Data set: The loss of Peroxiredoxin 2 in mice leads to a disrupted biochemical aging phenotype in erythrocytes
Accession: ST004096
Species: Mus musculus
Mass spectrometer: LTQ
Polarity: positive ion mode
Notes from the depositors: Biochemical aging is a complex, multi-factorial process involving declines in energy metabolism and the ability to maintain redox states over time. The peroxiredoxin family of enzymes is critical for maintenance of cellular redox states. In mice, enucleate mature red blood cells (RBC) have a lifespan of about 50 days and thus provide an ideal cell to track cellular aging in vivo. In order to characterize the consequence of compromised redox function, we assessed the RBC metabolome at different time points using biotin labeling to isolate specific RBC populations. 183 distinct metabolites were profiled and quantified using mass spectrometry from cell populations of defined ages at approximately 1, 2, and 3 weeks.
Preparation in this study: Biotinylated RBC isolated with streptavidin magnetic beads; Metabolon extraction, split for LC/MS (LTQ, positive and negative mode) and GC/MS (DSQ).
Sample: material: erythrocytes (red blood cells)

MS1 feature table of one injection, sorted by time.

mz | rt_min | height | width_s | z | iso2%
666.1 | 5.86 | 4.6e4 | 3 | - | -
357.2 | 5.86 | 4.6e4 | 3 | - | -
374.2 | 5.86 | 4.2e4 | 3 | - | -
623.3 | 5.86 | 3.5e4 | 2 | - | -
821.4 | 5.86 | 3.4e4 | 2 | - | -
882.6 | 5.86 | 3.3e4 | 4 | - | -
885.6 | 5.86 | 2.9e4 | 7 | 1 | -
820.3 | 5.86 | 2.9e4 | 6 | - | -
668.1 | 5.86 | 2.9e4 | 7 | - | -
847.4 | 5.86 | 2.3e4 | 7 | - | -
380.2 | 5.86 | 2.2e4 | 4 | - | -
884.9 | 5.86 | 2.0e4 | 2 | - | -
669.2 | 5.86 | 2.0e4 | 4 | - | -
707.5 | 5.86 | 1.8e4 | 5 | - | -
600.2 | 5.86 | 1.8e4 | 12 | - | -
276.1 | 5.86 | 1.7e4 | 7 | - | -
462.5 | 5.86 | 1.6e4 | 8 | - | -
712.6 | 5.86 | 1.5e4 | 3 | - | -
658.5 | 5.86 | 1.2e4 | 4 | - | -
442.3 | 5.86 | 5.3e4 | 3 | - | -
873.6 | 5.86 | 3.6e4 | 7 | - | -
306.5 | 5.86 | 3.5e4 | 2 | - | -
339.2 | 5.86 | 3.3e4 | 5 | - | -
640.2 | 5.86 | 2.7e4 | 2 | - | -
917.6 | 5.86 | 2.6e4 | 2 | - | -
778.3 | 5.86 | 2.5e4 | 3 | - | -
463.3 | 5.86 | 1.7e4 | 7 | - | -
684.9 | 5.86 | 1.6e4 | 2 | - | -
762.2 | 5.86 | 1.5e4 | 5 | - | -
516.4 | 5.86 | 1.4e4 | 4 | - | -
214.2 | 5.86 | 1.3e4 | 7 | - | -
601.4 | 5.87 | 5.5e4 | 3 | - | -
361.4 | 5.87 | 5.1e4 | 4 | - | -
650.2 | 5.87 | 4.9e4 | 8 | - | -
604.9 | 5.87 | 3.5e4 | 1 | - | -
479.1 | 5.87 | 3.3e4 | 12 | - | -
671.6 | 5.87 | 3.1e4 | 4 | - | -
334.1 | 5.87 | 2.9e4 | 7 | - | -
517.4 | 5.87 | 2.9e4 | 9 | - | -
335.2 | 5.87 | 2.8e4 | 7 | - | -
